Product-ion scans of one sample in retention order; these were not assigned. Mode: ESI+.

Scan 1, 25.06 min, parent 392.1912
strong (>30%): 100.047 197.098 110.065 289.123 172.935 232.845 191.023 155.088 183.120
medium (5-30%): 198.884 254.832 230.878 136.054 216.890 134.899 173.865 146.934 154.089 197.042 197.931 279.173 137.064

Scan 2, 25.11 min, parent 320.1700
strong (>30%): 100.047 202.904
medium (5-30%): 140.950 184.901 158.937 151.890 224.953 216.982 108.044 145.046 188.899 220.864 182.913
weak (<5%): 185.061 128.998 260.862 100.941

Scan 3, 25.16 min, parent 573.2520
strong (>30%): 573.249 343.134
medium (5-30%): 501.229 344.143
weak (<5%): 271.116 502.236 289.128 345.158 325.126 429.184 253.108 485.200 291.126

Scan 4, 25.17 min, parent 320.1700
strong (>30%): 100.048
medium (5-30%): 235.111 226.162 110.100 189.097 150.898 154.069 220.920 202.902 115.058 198.919 177.093 256.124 100.124 110.133 180.903 144.912
weak (<5%): 123.060 153.914 158.891

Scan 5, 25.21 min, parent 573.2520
strong (>30%): 573.251 343.138
medium (5-30%): 501.229 344.139 271.115
weak (<5%): 502.238 325.125 485.204 429.198 169.045 486.192 253.105 503.235 273.107

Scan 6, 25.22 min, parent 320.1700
strong (>30%): 100.046
medium (5-30%): 125.055 157.065 180.967 182.909 195.046 203.891 184.892 141.911 188.933 134.990 198.886 198.845 160.915 156.893 134.882 128.936 125.998 113.063
weak (<5%): 254.164 101.981 235.105

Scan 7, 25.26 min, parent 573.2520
strong (>30%): 573.252 343.136
medium (5-30%): 501.233 344.140
weak (<5%): 271.113 502.239 485.199 253.101 503.236 345.143 343.243

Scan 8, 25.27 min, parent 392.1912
strong (>30%): 100.046 216.892 113.109 240.851 262.872 227.949
medium (5-30%): 232.877 256.833 191.090 195.025 119.080 137.066 169.902 225.021 296.233 176.894 183.167 176.975 249.974 103.083
weak (<5%): 250.075 329.168

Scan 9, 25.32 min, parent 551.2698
strong (>30%): 100.047
medium (5-30%): 241.099 101.046 336.115 187.147 217.110 382.819 389.122 211.073 169.094 199.113 151.060 334.792 342.419 409.158 311.112
weak (<5%): 199.159 203.970 100.984 237.111 511.310 468.686

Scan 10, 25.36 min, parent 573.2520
strong (>30%): 573.251 343.137
medium (5-30%): 501.229 344.134 271.114
weak (<5%): 502.232 485.191 253.105 341.127 501.705 413.176 273.121 325.129 457.199

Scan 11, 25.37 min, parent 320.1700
strong (>30%): 100.046 101.049 125.058 220.907
medium (5-30%): 105.066 134.893 135.090 120.948 145.108 249.143 202.916 239.071 100.078 130.883 171.096 258.243 118.038 148.912 240.898 128.021 240.179 212.996

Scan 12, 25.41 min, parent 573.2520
strong (>30%): 573.252 343.136
medium (5-30%): 501.230 502.236 271.116 344.137
weak (<5%): 485.203 128.048 253.101 345.137 529.219 457.206 169.050 430.217 152.082

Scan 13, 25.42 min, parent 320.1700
strong (>30%): 159.972 100.048 220.914 107.070
medium (5-30%): 199.081 199.033 259.077 126.090 152.910 199.140 113.055 113.088 146.099 128.961 171.075 126.127 182.902 221.083 230.868 135.135 159.047 126.164

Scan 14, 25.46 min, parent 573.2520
strong (>30%): 573.252 343.136
medium (5-30%): 501.233 502.235 253.107 344.139
weak (<5%): 325.126 413.184 271.117 486.192 100.049 457.202 485.192

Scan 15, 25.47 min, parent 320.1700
strong (>30%): 100.047
medium (5-30%): 202.903 135.039 129.908 150.962 309.020 199.945 125.065
weak (<5%): 153.024 148.970 102.917 102.953 245.118 220.257 203.117

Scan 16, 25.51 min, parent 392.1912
strong (>30%): 100.047 150.047 269.808
medium (5-30%): 136.124 172.084 105.070 119.038 138.032 109.048 141.072 186.913 260.871 197.865 186.954 136.070 166.049
weak (<5%): 197.120 197.166 270.794 379.158 190.895

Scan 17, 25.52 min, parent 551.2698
strong (>30%): 100.045 186.976 387.149 133.072 168.863 357.771 208.971
medium (5-30%): 312.167 123.113 314.273 133.108 265.102 101.981 505.177 100.980 388.291 343.827 123.150 100.097 122.998 373.813 209.017

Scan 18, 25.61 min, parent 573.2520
strong (>30%): 573.250
medium (5-30%): 343.137 501.229 344.141
weak (<5%): 485.196 502.232 271.116 325.121 123.042 429.215 345.145 361.154 509.181 254.121 257.112 100.053 529.199 123.002

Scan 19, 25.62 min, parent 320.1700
strong (>30%): 100.048 125.059
medium (5-30%): 121.099 152.903 202.907 158.892 101.032 140.966 128.946 192.083 233.131 108.046 220.937 112.965 145.098 191.829 182.802 162.926
weak (<5%): 226.814 256.062 219.995 131.018

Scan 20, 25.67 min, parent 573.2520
strong (>30%): 573.252 343.133
medium (5-30%): 501.229
weak (<5%): 344.135 271.110 502.235 325.127 485.197 345.138 429.204 272.120 101.047 390.764 293.059

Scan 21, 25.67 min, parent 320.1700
strong (>30%): 100.048
medium (5-30%): 116.946 125.057 196.129 214.854 184.901 148.990 131.040 172.960
weak (<5%): 198.891 100.111 101.093 128.061 186.912 101.935

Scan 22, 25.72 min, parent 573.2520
strong (>30%): 573.249 343.135
medium (5-30%): 501.227 344.136 271.112
weak (<5%): 253.100 502.235 485.198 325.127 185.122 187.098 109.023 457.204 345.135 437.135 503.220 209.067

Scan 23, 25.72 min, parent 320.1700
strong (>30%): 100.048
medium (5-30%): 220.922 236.143 202.816 101.041 117.060 170.919 196.940 207.042 239.868 119.089 173.025 186.909 125.061
weak (<5%): 148.908 219.088 164.833 178.010 197.118 172.947 125.088 155.123

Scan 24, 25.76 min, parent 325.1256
strong (>30%): 286.781 175.986 270.818 232.864 100.931 146.929 220.928 134.961 316.345 202.894
medium (5-30%): 185.059 270.868 251.007 162.926 208.864 199.958 270.758 103.968 250.146 134.982 175.827 272.034

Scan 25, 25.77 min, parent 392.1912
strong (>30%): 100.048 136.061 150.051 108.042 126.051
medium (5-30%): 264.859 174.910 199.073 269.801 101.049 202.075 261.140 160.171 150.090 261.109 269.833 141.034 100.118 139.955 181.999 303.170 266.047

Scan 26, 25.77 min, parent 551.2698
strong (>30%): 100.048
medium (5-30%): 369.053 312.087 372.784 493.250 130.020 197.992 370.181 255.123 532.245 225.034 100.120 535.207
weak (<5%): 100.005 195.121 353.729 369.823

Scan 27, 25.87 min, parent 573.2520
strong (>30%): 573.252 343.134
medium (5-30%): 501.228 502.233
weak (<5%): 485.197 289.121 325.117 344.142 271.111 387.127 503.239 173.077 223.103 498.159

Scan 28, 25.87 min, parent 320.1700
strong (>30%): 100.045
medium (5-30%): 155.024 255.814 144.911 213.841 190.057 126.056 171.057 116.873 261.071 126.990 112.902 171.080 125.069 147.931 278.714 122.936 202.902
weak (<5%): 274.820 174.891 101.035 133.087

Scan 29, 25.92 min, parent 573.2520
strong (>30%): 573.251
medium (5-30%): 343.137 501.231 344.140 271.118
weak (<5%): 253.103 325.116 502.233 485.197 386.824 272.111 503.242 482.202 345.142 475.219 230.073

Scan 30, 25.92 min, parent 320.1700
strong (>30%): 100.045 127.066 202.908
medium (5-30%): 125.056 101.050 191.863 224.117 133.950 138.963 198.931 159.079 183.911 240.760 145.101 112.982 144.925
weak (<5%): 125.093 256.825 256.881 198.094 220.012

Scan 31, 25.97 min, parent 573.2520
strong (>30%): 573.251 343.136
medium (5-30%): 501.231 344.141 502.232 271.111
weak (<5%): 486.200 485.202 345.138 429.206 413.161 338.040

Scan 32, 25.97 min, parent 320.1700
strong (>30%): 100.046 202.909 118.941 125.060
medium (5-30%): 188.894 123.036 143.040 214.858 185.129 101.047 105.008 100.877 243.064 184.886 171.063 159.073 285.308 247.200 315.705
weak (<5%): 123.082 247.240 281.002

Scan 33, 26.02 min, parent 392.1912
strong (>30%): 100.047 101.046
medium (5-30%): 216.908 220.923 191.150 259.993 203.101 173.096 158.062 293.146 175.115 135.076 271.786 151.072 190.048 125.907 161.060 100.927 309.972 143.956 100.856 250.836

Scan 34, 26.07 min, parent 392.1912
strong (>30%): 100.043 286.784 259.130 213.837 377.254 114.999 256.816
medium (5-30%): 136.063 212.012 173.838 113.899 302.775 258.879 104.072 216.901 242.876 376.783 325.124 113.923 376.899 195.212 274.837

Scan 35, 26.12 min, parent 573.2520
strong (>30%): 573.253 343.136
medium (5-30%): 501.231 271.117 344.143 502.239
weak (<5%): 457.195 155.065 100.047 119.040 129.103 343.237 413.177 346.132 253.109 225.077 325.127 269.039 485.186

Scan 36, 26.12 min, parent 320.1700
strong (>30%): 100.046
medium (5-30%): 125.052 185.131 202.919 171.972 186.913 194.867 105.069 126.932 131.947 192.974 158.937 101.067 156.888 113.894
weak (<5%): 130.881 229.100 105.100 147.977

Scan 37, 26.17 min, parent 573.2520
strong (>30%): 573.249
medium (5-30%): 343.138 501.229 344.138 271.111
weak (<5%): 502.240 253.102 325.126 503.239 272.112 457.204 173.048 345.146 195.105 100.046 308.741 485.202 408.758 385.177 271.705 118.089 289.026

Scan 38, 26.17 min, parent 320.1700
strong (>30%): 100.047 159.897
medium (5-30%): 146.933 159.081 134.963 125.055 202.898 276.825 128.872 128.943 106.082 133.096 152.951 140.919 132.969 224.880 159.113 116.918 317.958 114.948 155.038 118.935

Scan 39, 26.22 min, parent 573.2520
strong (>30%): 573.253 343.134
medium (5-30%): 501.226 344.143
weak (<5%): 253.098 486.196 502.241 325.129 485.197 270.101 269.102 464.361 272.123 517.215 271.121 386.191 502.143 274.796 273.129 345.141

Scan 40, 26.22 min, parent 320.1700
strong (>30%): 100.046 129.063 202.916 144.937 152.896 131.086 200.926 171.065 188.858 107.045
medium (5-30%): 101.941 155.880 183.070 234.870 125.999 191.079 110.026 184.046 125.060 242.055 309.854 200.883

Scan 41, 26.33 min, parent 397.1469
strong (>30%): 136.061 202.902 361.747 282.185 204.909 168.042 230.917 377.109 321.136
medium (5-30%): 298.809 227.111 138.052 214.930 251.167 321.269 276.212 298.908 214.955 288.907 227.164 191.091 116.106

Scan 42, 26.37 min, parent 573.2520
strong (>30%): 573.251
medium (5-30%): 343.136 501.235
weak (<5%): 344.137 271.113 502.228 345.144 221.073 253.101 385.167 325.142 503.228 152.139 390.298 568.517 487.167 429.151 415.187 211.108

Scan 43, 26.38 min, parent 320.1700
strong (>30%): 100.047 198.887 129.991 128.942 159.015
medium (5-30%): 125.055 159.918 155.065 159.040 215.874 272.329 202.904 144.910 118.088 100.888 140.965 150.836 101.024 214.854 154.872 126.089 126.068

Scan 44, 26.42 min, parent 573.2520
strong (>30%): 573.250
medium (5-30%): 343.136 501.229 344.131
weak (<5%): 502.240 271.109 485.211 503.248 345.145 325.127 413.164 166.053 253.106 230.091 336.794 175.071 371.066 367.109 110.059 341.925 485.120

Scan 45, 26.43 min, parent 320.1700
strong (>30%): 100.046 202.904
medium (5-30%): 125.061 164.915 104.947 238.863 156.896 119.034 101.056 220.924 173.093 170.926 129.068 107.080 194.143 215.072 262.130 302.841 238.057 100.129
weak (<5%): 164.965 100.099

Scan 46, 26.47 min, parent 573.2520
strong (>30%): 573.251
medium (5-30%): 343.139 501.227
weak (<5%): 271.116 344.132 345.136 485.193 457.196 486.197 502.224 289.058 343.074 503.244 429.120 272.121 171.061 318.015 326.132 166.060 502.134 281.089 397.157

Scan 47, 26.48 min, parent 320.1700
strong (>30%): 100.047
medium (5-30%): 134.889 101.053 214.847 130.899 218.165 144.923 125.058 233.236 145.061 169.074 184.893 121.099 126.057 150.945 215.861 129.976 151.044
weak (<5%): 126.081 146.061 100.001 136.920

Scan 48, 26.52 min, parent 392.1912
strong (>30%): 100.048
medium (5-30%): 185.133 302.083 306.786 202.931 271.141 186.919 101.046 375.203 204.894 164.964 331.810 136.062
weak (<5%): 106.071 312.046 302.162 150.049 100.111 245.935 108.042 100.893 247.919

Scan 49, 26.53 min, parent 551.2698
strong (>30%): 100.047 148.085 152.100 199.130 369.158 302.839
medium (5-30%): 459.175 373.132 100.883 297.147 249.871 358.811 102.931 146.099 240.110 208.920 379.849 100.091 417.038 171.080 442.133 249.916

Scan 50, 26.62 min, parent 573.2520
strong (>30%): 573.252 343.134
medium (5-30%): 502.235 501.230 271.113 344.140
weak (<5%): 485.207 253.105 325.126 503.234 143.073 467.770 386.673 485.132 302.006 345.144 486.215 133.084 171.057 101.058

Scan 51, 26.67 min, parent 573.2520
strong (>30%): 573.250
medium (5-30%): 343.136 501.228
weak (<5%): 271.115 344.134 502.248 325.119 485.201 137.020 289.115 290.125 199.081 243.129 503.242 253.100 373.081 101.047 272.117 486.220 346.123 233.067 437.134

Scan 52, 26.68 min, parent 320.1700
strong (>30%): 100.046 125.056 156.885 169.053 216.034
medium (5-30%): 157.029 100.011 147.039 100.122 125.946 224.882 162.835 101.963 144.943 281.839 208.104 232.111 144.902 226.876 212.937 192.099 279.029

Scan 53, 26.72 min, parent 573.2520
strong (>30%): 573.253 343.138
medium (5-30%): 501.229 344.147
weak (<5%): 271.116 502.228 253.101 345.139 326.124 101.046 325.128 343.752 429.212 156.072 141.084 504.252 486.209

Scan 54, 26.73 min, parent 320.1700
strong (>30%): 100.045 101.058 155.089 140.910 111.959 202.908 125.058 278.081 150.948
medium (5-30%): 212.904 215.085 224.204 148.836 125.096 187.014 176.910 101.122 100.123 202.974 211.187 130.099 314.835

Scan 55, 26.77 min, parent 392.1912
strong (>30%): 328.777 100.046 103.010 133.056
medium (5-30%): 131.076 156.882 206.883 136.063 133.093 199.133 328.876 192.971 120.052 119.030 287.823 103.044 216.175 330.918 292.839 234.836
weak (<5%): 328.995 175.996

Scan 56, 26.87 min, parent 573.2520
strong (>30%): 573.252
medium (5-30%): 343.136 501.237 344.141 502.240
weak (<5%): 271.116 486.202 253.113 485.204 289.127 414.176 272.115 100.044 138.062 325.128 348.760 427.750 344.719 438.072

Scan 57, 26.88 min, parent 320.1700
strong (>30%): 100.047 101.056 193.042 125.063
medium (5-30%): 178.088 170.869 100.991 205.108 157.136 122.839 215.856 182.929 139.887 182.962 229.929 100.005
weak (<5%): 297.880 305.787 177.889 251.107 100.968 102.903

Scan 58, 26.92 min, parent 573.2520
strong (>30%): 573.252 343.137
medium (5-30%): 501.230
weak (<5%): 271.114 502.227 253.095 503.233 140.041 485.204 344.147 519.236 227.088 363.935 349.840

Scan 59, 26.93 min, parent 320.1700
strong (>30%): 100.047 213.168 125.061
medium (5-30%): 107.086 145.027 193.942 227.142 157.065 286.791 146.100 300.731
weak (<5%): 128.946 100.110 152.911 194.038 170.214 252.012 107.934 128.057 270.762

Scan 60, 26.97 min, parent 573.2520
strong (>30%): 573.252
medium (5-30%): 343.137 501.226 344.137 502.230
weak (<5%): 271.113 253.103 413.184 503.239 242.851 195.109 345.139 138.066 343.755 289.117 235.021 486.196 320.142 157.060 485.198 325.142 227.120

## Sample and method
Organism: Homo sapiens
Mass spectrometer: 6530 QTOF
Time: 1 h
Data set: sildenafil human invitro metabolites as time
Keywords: sildenafil, metabolism
